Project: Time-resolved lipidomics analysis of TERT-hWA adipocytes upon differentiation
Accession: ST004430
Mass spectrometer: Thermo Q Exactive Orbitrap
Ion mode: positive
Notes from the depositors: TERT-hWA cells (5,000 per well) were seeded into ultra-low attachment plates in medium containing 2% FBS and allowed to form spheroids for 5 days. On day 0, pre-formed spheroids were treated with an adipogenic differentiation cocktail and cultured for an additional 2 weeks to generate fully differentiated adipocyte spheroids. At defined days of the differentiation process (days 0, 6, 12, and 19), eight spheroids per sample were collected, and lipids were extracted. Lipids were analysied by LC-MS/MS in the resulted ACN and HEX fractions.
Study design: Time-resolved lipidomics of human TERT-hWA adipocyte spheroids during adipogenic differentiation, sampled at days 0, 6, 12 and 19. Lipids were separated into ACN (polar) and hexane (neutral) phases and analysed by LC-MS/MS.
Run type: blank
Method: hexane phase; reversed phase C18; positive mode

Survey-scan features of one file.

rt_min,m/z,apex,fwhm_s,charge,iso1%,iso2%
4.03,404.8209,1.9e4,69,-,-,-
4.03,428.8389,1.9e4,32,-,-,-
4.03,340.2121,1.9e4,32,-,-,-
4.08,423.2903,2.6e4,19,-,-,-
4.08,550.8439,2.4e4,51,-,-,-
4.08,256.3001,1.9e4,24,-,-,-
4.08,376.3426,1.8e4,43,-,-,-
4.12,430.3897,1.2e5,16,1,27,-
4.12,304.8946,1.0e5,343,-,-,-
4.12,399.3948,9.5e4,16,-,-,-
4.12,394.2950,4.2e4,48,-,-,-
4.12,412.2564,3.9e4,14,-,-,-
4.12,349.2375,3.1e4,27,-,-,-
4.12,488.7987,2.7e4,64,-,-,-
4.12,317.8859,2.0e4,19,-,-,-
4.12,350.2177,1.9e4,30,-,-,-
4.12,634.8028,1.8e4,19,-,-,-
4.17,398.2693,9.0e4,19,-,-,-
4.17,354.3368,7.5e4,16,-,-,-
4.17,440.8697,6.3e4,352,-,-,-
4.17,376.3187,5.4e4,16,-,-,-
4.17,325.3104,3.1e4,43,-,-,-
4.17,274.1650,2.4e4,43,-,-,-
4.17,470.2462,2.2e4,22,-,-,-
4.17,272.1494,2.2e4,32,-,-,-
4.17,537.1499,2.1e4,11,-,-,-
4.17,390.7990,1.8e4,61,-,-,-
4.21,491.8762,3.1e4,86,-,-,-
4.21,566.8151,2.3e4,96,-,-,-
4.21,320.2072,2.1e4,19,-,-,-
4.21,368.2644,2.0e4,40,-,-,-
4.26,313.2739,6.9e4,69,-,-,-
4.26,371.1015,5.8e4,19,-,-,-
4.26,335.2558,4.1e4,27,-,-,-
4.26,377.3265,4.0e4,279,-,-,-
4.26,372.3475,3.4e4,120,-,-,-
4.26,601.4404,3.1e4,67,-,-,-
4.26,401.4106,2.7e4,112,-,-,-
4.26,251.1280,2.5e4,182,-,-,-
4.26,280.2485,2.0e4,22,-,-,-
4.31,358.3318,1.7e5,22,1,26,-
4.31,330.3005,9.9e4,22,-,-,-
4.31,579.4270,4.9e4,59,2,62,-
4.31,295.2634,3.7e4,40,-,-,-
4.31,481.3571,1.8e4,24,-,-,-
4.35,401.3055,1.7e5,8,-,-,-
4.35,370.3684,4.8e4,145,-,-,-
4.39,486.3585,5.5e4,16,-,-,-
4.39,378.3347,2.9e4,32,-,-,-
4.39,336.8517,2.6e4,37,-,-,-
4.39,601.9421,2.5e4,21,-,-,-
4.44,288.2324,1.4e5,11,-,-,-
4.44,436.3999,1.1e5,24,1,29,-
4.44,282.2794,7.9e4,13,-,-,-
4.44,308.2947,5.8e4,13,-,-,-
4.44,391.3415,5.4e4,19,-,-,-
4.44,535.4009,5.4e4,70,-,-,-
4.44,536.1662,3.7e4,168,-,-,-
4.44,352.2333,2.6e4,166,-,-,-
4.44,338.2538,2.2e4,32,-,-,-
4.48,460.2696,6.7e4,11,-,-,-
4.48,477.2974,5.2e4,16,-,-,-
4.48,703.5084,2.2e4,29,-,-,-
4.48,251.0004,2.0e4,24,-,-,-
4.48,290.2328,1.9e4,13,-,-,-
4.53,470.3637,1.6e5,8,-,-,-
4.53,436.3669,2.6e4,11,-,-,-
4.57,347.3158,1.1e5,13,-,-,-
4.57,491.3744,5.6e4,83,-,-,-
4.57,385.2354,5.4e4,108,-,-,-
4.57,269.1749,2.4e4,93,-,-,-
4.57,257.2670,2.3e4,24,-,-,-
4.57,294.2279,2.2e4,16,-,-,-
4.61,393.2896,1.3e5,29,-,-,-
4.61,557.4142,5.0e4,83,2,56,-
4.61,498.2776,4.8e4,75,-,-,-
4.61,535.9025,3.9e4,75,-,-,-
4.61,373.0697,3.3e4,225,-,-,-
4.61,406.7845,3.1e4,238,-,-,-
4.61,364.2564,2.9e4,43,-,-,-
4.61,293.1734,2.4e4,27,-,-,-
4.61,453.2197,2.3e4,16,-,-,-
4.61,324.8083,2.1e4,21,-,-,-
4.66,356.9097,6.7e4,411,-,-,-
4.66,469.3620,5.0e4,67,-,-,-
4.66,414.8682,4.2e4,319,-,-,-
4.66,292.8636,4.1e4,489,-,-,-
4.66,315.2321,4.1e4,16,-,-,-
4.66,480.3898,2.9e4,48,-,-,-
4.66,274.1649,2.3e4,19,-,-,-
4.66,552.7886,2.3e4,32,-,-,-
4.70,405.1830,6.9e4,13,-,-,-
4.70,513.3882,6.8e4,72,2,43,-
4.70,325.2715,5.4e4,37,-,-,-
4.70,385.3510,3.2e4,89,-,-,-
4.70,470.2460,2.3e4,16,-,-,-
4.70,788.5370,2.2e4,32,-,-,-
4.75,390.1960,1.8e5,13,-,-,-
4.75,558.4165,1.6e5,11,-,-,-
4.75,415.2493,7.3e4,11,-,-,-
4.75,447.3484,5.4e4,67,-,-,-
4.75,482.8559,3.1e4,241,-,-,-
4.75,672.7779,2.2e4,37,-,-,-
4.79,470.3641,1.1e5,11,-,-,-
4.79,430.4091,3.8e4,91,-,-,-
4.79,832.6361,3.0e4,37,-,-,-
4.79,469.8632,2.9e4,27,-,-,-
4.79,368.2647,2.8e4,16,-,-,-
4.79,253.2164,2.0e4,16,-,-,-
4.84,371.2583,7.5e4,11,-,-,-
4.84,788.6101,3.7e4,46,-,-,-
4.84,316.2485,3.0e4,30,-,-,-
4.84,290.2327,2.9e4,21,-,-,-
4.84,324.2748,2.8e4,40,-,-,-
4.88,885.3679,1.5e5,8,-,-,-
4.88,348.8254,4.7e4,497,-,-,-
4.88,326.3055,3.8e4,51,-,-,-
4.88,323.1896,2.9e4,48,-,-,-
4.88,280.8904,2.8e4,11,-,-,-
4.88,262.2531,2.6e4,265,-,-,-
4.88,346.0095,2.5e4,48,-,-,-
4.88,295.2268,2.4e4,40,-,-,-
4.88,272.1494,2.0e4,21,-,-,-
4.93,363.2528,1.1e5,75,-,-,-
4.93,356.2796,1.1e5,118,-,-,-
4.93,406.3524,4.1e4,97,-,-,-
4.93,288.2535,2.1e4,27,-,-,-
4.97,519.3717,6.1e4,11,-,-,-
4.97,424.8975,5.2e4,436,-,-,-
4.97,384.3838,3.7e4,118,-,-,-
4.97,744.5835,3.3e4,67,-,-,-
4.97,722.4984,3.0e4,35,-,-,-
4.97,681.9968,2.9e4,43,-,-,-
4.97,566.8155,2.8e4,11,-,-,-
4.97,291.8717,2.7e4,21,-,-,-
4.97,955.4969,2.6e4,37,-,-,-
4.97,907.5761,2.1e4,24,-,-,-
5.02,384.3476,1.4e5,97,-,-,-
5.02,406.3296,1.2e5,100,1,33,-
5.02,927.5028,5.9e4,46,-,-,-
5.02,409.3137,5.4e4,51,-,-,-
5.02,465.2979,4.8e4,14,-,-,-
5.02,911.5277,3.5e4,30,-,-,-
5.02,422.3038,3.1e4,72,-,-,-
5.02,700.5571,3.0e4,27,-,-,-
5.06,377.2690,4.9e4,59,-,-,-
5.06,339.3260,2.8e4,46,-,-,-
5.11,451.2822,1.8e5,14,-,-,-
5.11,429.4056,1.4e5,124,-,-,-
5.11,365.2664,5.4e4,19,-,-,-
5.11,906.5730,3.8e4,38,-,-,-
5.15,444.3235,6.8e4,19,-,-,-
5.15,681.4951,4.6e4,57,-,-,-
5.15,928.5056,4.2e4,43,-,-,-
5.15,379.2822,3.6e4,46,-,-,-
5.15,656.5311,3.1e4,22,-,-,-
5.15,399.2665,3.1e4,22,-,-,-
5.20,339.2872,8.4e4,14,-,-,-
5.20,637.4687,5.5e4,73,2,63,-
5.20,612.5050,4.4e4,40,-,-,-
5.20,340.3940,4.4e4,89,-,-,-
5.20,492.8847,3.7e4,428,-,-,-
5.20,294.2277,3.0e4,38,-,-,-
5.20,340.9314,2.7e4,121,-,-,-
5.20,299.1469,2.4e4,24,-,-,-
5.24,656.2265,1.9e5,11,1,52,38
5.24,659.4818,4.6e4,67,2,73,-
5.24,357.3002,4.2e4,62,-,-,-
5.24,403.3618,3.1e4,24,-,-,-
5.24,269.1749,2.8e4,24,-,-,-
5.24,271.2269,2.6e4,30,-,-,-
5.33,615.4559,7.9e4,38,2,53,-
5.33,488.3740,7.0e4,8,-,-,-
5.33,568.4784,4.2e4,38,-,-,-
5.33,461.3634,3.3e4,30,-,-,-
5.33,295.9568,3.2e4,212,-,-,-
5.33,328.2482,2.5e4,22,-,-,-
5.33,508.1891,2.5e4,27,-,-,-
5.38,329.3526,6.7e4,16,-,-,-
5.38,505.3902,4.2e4,35,-,-,-
5.38,527.9051,2.9e4,35,-,-,-
5.42,413.3041,1.2e5,11,-,-,-
5.42,524.4524,5.6e4,19,-,-,-
5.42,412.4155,4.2e4,127,-,-,-
5.42,318.2279,3.2e4,302,-,-,-
5.42,276.2172,3.0e4,108,-,-,-
5.42,302.2328,2.9e4,46,-,-,-
5.42,381.3402,2.6e4,41,-,-,-
5.47,549.4166,7.1e4,68,2,56,-
5.47,593.4425,5.9e4,67,-,-,-
5.47,334.8371,5.2e4,436,-,-,-
5.47,398.3995,4.7e4,142,-,-,-
5.51,375.3470,6.0e4,22,-,-,-
5.51,480.4261,5.5e4,35,-,-,-
5.51,332.8401,5.3e4,396,-,-,-
5.51,416.8130,5.0e4,487,-,-,-
5.51,368.8718,4.2e4,374,-,-,-
5.51,583.8791,3.4e4,27,-,-,-
5.51,271.1154,3.1e4,33,-,-,-
5.51,392.7959,2.9e4,247,-,-,-
